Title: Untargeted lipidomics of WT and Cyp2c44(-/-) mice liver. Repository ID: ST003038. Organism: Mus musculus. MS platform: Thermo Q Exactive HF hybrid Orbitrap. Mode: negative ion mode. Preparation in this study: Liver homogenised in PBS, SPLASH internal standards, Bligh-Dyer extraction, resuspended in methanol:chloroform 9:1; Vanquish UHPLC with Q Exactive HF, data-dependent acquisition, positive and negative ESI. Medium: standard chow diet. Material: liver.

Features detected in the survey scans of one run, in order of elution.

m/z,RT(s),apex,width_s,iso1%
623.5257,434,6.2e5,9,48
419.2943,434,6.1e5,6,-
214.9693,434,5.9e5,52,-
897.4893,434,4.4e5,5,-
804.5149,434,3.1e5,5,-
931.5192,434,3.1e5,6,-
588.4301,434,2.8e5,11,-
915.5231,434,2.5e5,7,-
557.4348,434,2.5e5,8,-
203.0565,434,1.9e5,7,-
511.4729,434,1.8e5,7,-
217.0720,434,1.7e5,8,-
639.4058,434,1.7e5,5,-
202.9515,434,1.5e5,28,-
274.1017,434,1.4e5,13,-
323.0911,434,1.4e5,6,-
257.0671,434,1.3e5,14,-
239.1292,434,1.2e5,31,-
621.4364,434,1.1e5,7,-
752.4887,435,3.2e5,5,-
239.0926,435,1.6e5,32,-
201.1135,435,1.5e5,65,-
657.4164,435,1.4e5,7,-
409.1643,435,1.3e5,8,-
539.3601,436,9.6e5,7,-
574.4149,437,6.6e5,12,33
814.5250,437,6.5e5,24,49
369.3382,437,4.9e5,11,-
587.4460,437,3.6e5,8,-
614.4651,437,2.9e5,5,-
479.3208,438,1.4e6,6,30
918.5420,438,3.6e5,10,42
872.5677,438,2.6e5,6,56
581.3572,438,1.2e5,6,-
582.5189,438,1.1e5,11,-
864.5424,440,7.9e5,6,49
906.6090,440,3.0e5,7,-
908.5674,440,2.6e5,6,-
878.5771,440,1.9e5,8,-
681.4951,440,1.4e5,7,-
846.5505,441,7.1e5,5,51
451.4164,441,4.8e5,14,-
610.4095,441,4.2e5,5,40
464.3516,441,4.1e5,4,-
608.4307,441,3.1e5,4,-
932.6256,441,2.4e5,7,-
697.4182,441,1.5e5,6,-
453.4326,441,1.5e5,8,-
411.3126,441,1.3e5,8,-
523.3644,441,1.3e5,7,-
596.5347,441,1.3e5,6,-
229.1447,441,1.2e5,24,-
696.5869,441,1.1e5,14,-
497.3494,441,1.1e5,8,-
582.4144,442,1.0e6,5,36
369.1745,442,4.7e5,9,-
579.3606,442,3.9e5,8,-
853.5050,442,2.7e5,5,-
890.5564,442,2.3e5,16,57
715.4282,442,2.3e5,15,-
606.3804,442,2.2e5,7,-
605.3768,442,1.7e5,13,-
510.4254,442,1.3e5,14,-
481.4266,443,8.5e5,6,28
533.4581,443,7.4e5,5,40
1409.8951,443,6.5e5,3,96
269.2487,443,3.7e5,7,-
521.4579,444,1.4e6,7,33
492.3465,444,1.2e6,6,29
933.4908,444,1.2e6,6,58
216.3766,444,1.2e6,4,16
965.4287,444,1.1e6,4,59
565.4839,444,8.0e5,9,-
216.3833,444,7.7e5,4,-
216.6273,444,6.3e5,4,-
563.5043,444,4.3e5,9,38
216.6340,444,4.0e5,4,-
867.6090,444,1.9e5,4,-
949.4663,444,1.6e5,4,-
601.3895,444,1.3e5,7,-
223.1342,444,1.3e5,23,-
508.3564,446,1.4e6,6,31
618.4408,446,1.1e6,5,35
776.4885,446,1.1e6,5,43
465.3405,446,5.0e5,6,-
295.2648,446,3.3e5,6,-
528.4275,446,2.3e5,5,-
333.2806,446,2.2e5,5,-
554.3615,446,2.1e5,6,-
586.4142,446,2.0e5,4,-
341.2702,446,1.2e5,7,-
602.4460,447,9.0e5,7,35
539.4688,447,7.9e5,8,41
840.5411,447,6.6e5,5,47
443.2479,447,6.3e5,5,-
746.4991,447,5.5e5,10,47
802.5022,447,5.2e5,6,51
489.2534,447,4.5e5,5,-
750.5346,447,3.0e5,3,-
884.5654,448,5.4e5,11,45
520.3781,448,3.4e5,3,-
925.5200,449,5.3e5,7,49
463.4166,449,4.4e5,7,34
493.3355,449,4.3e5,6,32
547.4741,449,2.8e5,7,41
641.4209,449,2.5e5,5,-
848.5078,449,1.8e5,5,-
657.4161,449,1.7e5,6,-
738.4731,449,1.7e5,5,-
882.5512,450,1.1e6,10,-
936.6196,450,9.2e5,6,55
767.4876,450,7.4e5,6,59
355.2861,450,4.3e5,5,-
786.5091,450,2.6e5,5,-
771.5019,450,2.4e5,7,-
757.5223,450,2.0e5,5,-
586.4692,450,2.0e5,5,-
858.5518,451,1.1e6,7,53
962.6348,451,6.5e5,6,59
830.5205,451,5.9e5,7,47
935.5051,451,3.0e5,6,-
501.4098,451,2.8e5,6,-
774.5301,451,2.7e5,11,50
773.5187,451,1.6e5,12,-
503.4079,451,1.3e5,7,-
578.4875,451,1.2e5,5,-
909.5703,451,1.2e5,6,-
553.4846,452,7.7e5,15,42
467.4473,452,5.6e5,8,37
752.4882,452,3.4e5,5,-
930.6091,452,1.3e5,8,-
635.4180,452,1.2e5,13,-
729.4440,452,1.1e5,7,-
685.4893,454,1.5e5,7,-
950.5669,454,1.2e5,9,-
828.4822,455,9.6e5,5,53
730.5034,455,4.6e5,6,41
204.3767,455,4.5e5,6,-
204.3828,455,2.8e5,6,-
890.5514,455,2.6e5,7,52
741.4969,455,2.3e5,16,-
204.6274,455,2.1e5,5,-
711.5055,455,2.0e5,7,-
818.4156,455,2.0e5,5,-
887.5849,455,1.5e5,20,-
805.5229,456,9.3e5,16,32
650.4398,456,8.8e5,5,-
885.4908,456,7.9e5,5,57
756.5182,456,4.6e5,6,-
490.3579,456,4.5e5,5,37
848.5673,456,3.7e5,5,49
606.3832,456,3.4e5,6,-
619.5312,456,3.3e5,11,-
914.5422,456,2.4e5,5,-
920.5525,456,2.0e5,6,-
888.5980,457,9.8e5,6,48
522.3723,457,8.1e5,5,28
838.5261,457,3.5e5,10,48
826.5234,457,3.5e5,6,-
725.4514,457,1.4e5,5,-
828.5330,457,1.3e5,7,-
200.1196,457,1.1e5,23,-
914.6145,458,6.9e5,5,57
641.4207,458,3.5e5,10,-
862.5122,458,2.6e5,12,-
841.5431,458,2.2e5,10,-
782.4771,459,1.4e6,5,47
667.4430,459,9.9e5,20,47
593.4475,459,9.7e5,4,-
600.4308,459,5.1e5,5,-
893.5337,459,4.0e5,4,-
665.4274,460,1.4e6,5,35
570.4198,460,1.1e6,6,39
620.4567,460,1.0e6,5,-
767.4876,460,1.0e6,7,52
754.5037,460,9.7e5,7,-
549.4898,460,9.2e5,5,42
579.4996,460,8.6e5,9,42
693.4954,460,8.3e5,7,48
798.5301,460,8.0e5,8,-
567.4997,460,7.7e5,6,36
539.5052,460,5.9e5,8,-
584.4363,460,5.6e5,5,-
289.1297,460,5.5e5,7,-
446.1031,460,5.4e5,4,-
665.5719,460,5.4e5,7,42
315.1458,460,5.2e5,6,-
646.4730,460,5.2e5,6,-
331.1405,460,5.0e5,6,-
649.5413,460,4.9e5,7,44
419.1933,460,4.5e5,6,-
409.3693,460,4.4e5,6,-
864.5859,460,4.2e5,11,-
299.1143,460,4.2e5,6,-
271.1189,460,4.0e5,7,-
623.5260,460,4.0e5,8,-
303.1093,460,3.9e5,6,-
826.4904,460,3.8e5,4,-
850.5235,460,3.8e5,9,-
389.1826,460,3.7e5,6,-
667.4791,460,3.7e5,8,-
259.0825,460,3.6e5,7,-
243.0874,460,3.5e5,6,-
347.1717,460,3.5e5,6,-
585.4384,460,3.5e5,5,-
373.1511,460,3.5e5,6,-
525.4531,460,3.5e5,3,-
804.4833,460,3.4e5,9,-
401.1825,460,3.4e5,7,-
551.5053,460,3.3e5,7,-
735.6148,460,3.1e5,7,-
357.1564,460,3.1e5,7,-
213.0771,460,3.1e5,7,-
333.1563,460,3.0e5,7,-
247.0825,460,3.0e5,7,-
359.1355,460,3.0e5,6,-
299.1507,460,2.9e5,7,-
415.1983,460,2.9e5,8,-
591.4978,460,2.7e5,8,-
749.5937,460,2.7e5,7,-
297.1536,460,2.7e5,4,-
737.5941,460,2.6e5,6,-
375.2032,460,2.5e5,6,-
271.0825,460,2.5e5,4,-
411.3486,460,2.5e5,7,-
675.5565,460,2.5e5,7,-
742.5037,460,2.5e5,12,-
934.5427,460,2.4e5,6,-
561.4893,460,2.4e5,7,-
725.5000,460,2.4e5,13,-
753.6254,460,2.3e5,8,-
293.1792,460,2.1e5,9,-
733.5998,460,2.1e5,8,-
297.1351,460,2.0e5,6,-
576.4304,461,1.4e6,7,34
715.4280,461,9.1e5,6,-
369.3015,461,9.1e5,4,-
738.5093,461,6.5e5,5,-
265.1481,461,6.4e5,6,-
529.2666,461,6.3e5,4,-
621.5458,461,6.2e5,7,50
649.4324,461,6.2e5,10,-
311.1694,461,6.2e5,4,-
607.5306,461,6.1e5,6,39
409.2059,461,5.8e5,6,-
287.1140,461,5.6e5,6,-
345.1561,461,5.3e5,6,-
707.5833,461,5.1e5,7,44
629.4209,461,5.0e5,6,-
329.1613,461,5.0e5,6,-
521.4579,461,5.0e5,6,-
693.5674,461,5.0e5,6,53
375.1669,461,4.9e5,6,-
677.5724,461,4.7e5,6,45
403.1980,461,4.6e5,6,-
627.4054,461,4.6e5,6,-
444.1062,461,4.4e5,4,-
730.4464,461,4.3e5,5,-
325.1850,461,4.1e5,4,-
605.5511,461,4.0e5,6,-
359.1718,461,3.8e5,6,-
347.1356,461,3.7e5,5,-
679.5876,461,3.6e5,15,-
387.2033,461,3.6e5,6,-
301.1299,461,3.5e5,6,-
361.1513,461,3.3e5,6,-
373.1875,461,3.3e5,6,-
343.1406,461,3.3e5,6,-
709.5982,461,3.2e5,7,-
663.4126,461,3.2e5,7,-
663.5570,461,3.1e5,6,-
317.1612,461,2.9e5,6,-
315.1094,461,2.9e5,5,-
301.0937,461,2.9e5,6,-
808.5141,461,2.9e5,4,-
459.2240,461,2.9e5,9,-
669.4948,461,2.8e5,13,-
391.1621,461,2.7e5,5,-
431.1928,461,2.7e5,7,-
433.2087,461,2.6e5,4,-
313.1664,461,2.6e5,6,-
651.4836,461,2.5e5,6,-
287.1504,461,2.5e5,7,-
461.2399,461,2.5e5,5,-
333.1201,461,2.4e5,4,-
299.1871,461,2.4e5,7,-
431.2294,461,2.4e5,4,-
331.1772,461,2.4e5,6,-
405.1772,461,2.3e5,4,-
327.1458,461,2.3e5,7,-
681.5666,461,2.3e5,8,-
301.1665,461,2.2e5,9,-
315.1818,461,2.2e5,5,-
269.1031,461,2.2e5,9,-
721.5988,461,2.1e5,7,-
269.1761,461,2.1e5,5,-
343.1767,461,2.1e5,6,-
417.2139,461,2.1e5,6,-
445.2083,461,2.0e5,6,-
781.6189,461,2.0e5,8,-
289.0933,461,2.0e5,4,-
341.1249,461,1.9e5,4,-
447.2244,461,1.9e5,4,-
227.1292,461,1.6e5,52,-
273.0982,462,1.1e6,7,-
614.4459,462,1.1e6,6,43
651.5567,462,9.8e5,7,38
950.6359,462,9.7e5,4,53
245.1032,462,9.1e5,7,-
791.4871,462,9.1e5,5,57
894.5874,462,8.5e5,9,-
231.0876,462,6.7e5,6,-
637.5411,462,6.7e5,7,44
910.5849,462,6.3e5,5,-
619.4212,462,5.6e5,7,35
729.4437,462,5.2e5,4,-
581.5153,462,5.0e5,6,-
738.4720,462,4.8e5,4,-
695.5100,462,4.4e5,14,46
607.5666,462,4.1e5,9,53
691.5883,462,3.3e5,7,-
439.3799,462,3.2e5,6,-
637.5765,462,3.1e5,6,-
751.6092,462,3.1e5,7,-
285.0983,462,3.1e5,6,-
313.1303,462,2.9e5,6,-
591.5360,462,2.9e5,6,-
695.5824,462,2.8e5,10,-
255.0877,462,2.8e5,6,-
693.6038,462,2.7e5,22,-
633.5456,462,2.7e5,10,-
261.0980,462,2.6e5,6,-
661.5779,462,2.5e5,8,-
387.1669,462,2.5e5,6,-
765.6250,462,2.4e5,7,-
515.4242,462,2.3e5,6,-
469.3904,462,2.2e5,10,-
749.6309,462,2.2e5,9,-
245.0668,462,2.1e5,4,-
639.5557,462,2.1e5,15,-
737.6304,462,2.1e5,11,-
229.0718,462,1.9e5,5,-
309.1735,462,1.9e5,5,-
763.6098,462,1.8e5,10,-
719.6201,462,1.7e5,8,-
605.5117,462,1.7e5,15,-
665.4628,462,1.6e5,14,-
697.4534,462,1.5e5,6,-
397.3692,463,1.3e6,13,29
563.4345,463,8.7e5,5,-
536.3713,463,7.7e5,4,-
820.5675,463,6.1e5,5,53
800.5448,463,5.8e5,9,48
873.5133,463,4.1e5,9,50
628.4618,463,4.0e5,5,-
635.4500,463,3.9e5,13,-
831.5203,463,2.9e5,4,-
604.5070,463,2.5e5,8,-
473.2826,463,2.3e5,10,-
623.5600,463,2.2e5,14,-
300.9602,463,1.9e5,8,-
232.9317,463,1.7e5,10,-
689.4040,464,1.4e6,3,-
716.4282,464,5.8e5,7,-
673.4096,464,5.4e5,5,-
876.4823,464,1.7e5,6,-
887.5326,465,1.1e6,5,57
899.5293,465,1.0e6,5,50
1242.9005,465,3.1e5,5,-
709.4538,465,2.7e5,10,-
229.1446,465,1.1e5,26,-
818.5559,466,1.4e6,11,51
846.5864,466,1.3e6,9,42
923.5066,466,9.2e5,5,52
672.4494,466,3.3e5,3,-
256.2365,466,1.6e5,23,-
896.5981,466,1.4e5,16,-
586.4514,467,1.2e6,7,39
754.5036,467,1.2e6,6,45
648.4881,467,1.0e6,5,-
776.4994,467,7.8e5,3,-
566.5239,467,7.0e5,5,-
886.5837,467,6.5e5,9,53
582.3930,467,4.0e5,6,-
788.4879,467,3.3e5,9,-
409.3117,467,2.2e5,7,-
623.4087,467,1.8e5,8,-
680.5912,467,1.8e5,7,-
253.2174,467,1.5e5,27,-
858.5524,468,1.1e6,5,50
870.5865,468,7.6e5,13,56
883.5551,468,7.4e5,6,48
774.5301,468,5.3e5,8,-
746.4995,468,5.1e5,5,-
575.5049,468,4.3e5,5,-
587.4317,468,2.8e5,7,-
940.5333,468,2.3e5,5,-
239.0927,468,1.2e5,23,-
938.5929,470,1.3e6,4,53
493.4633,470,6.3e5,6,34
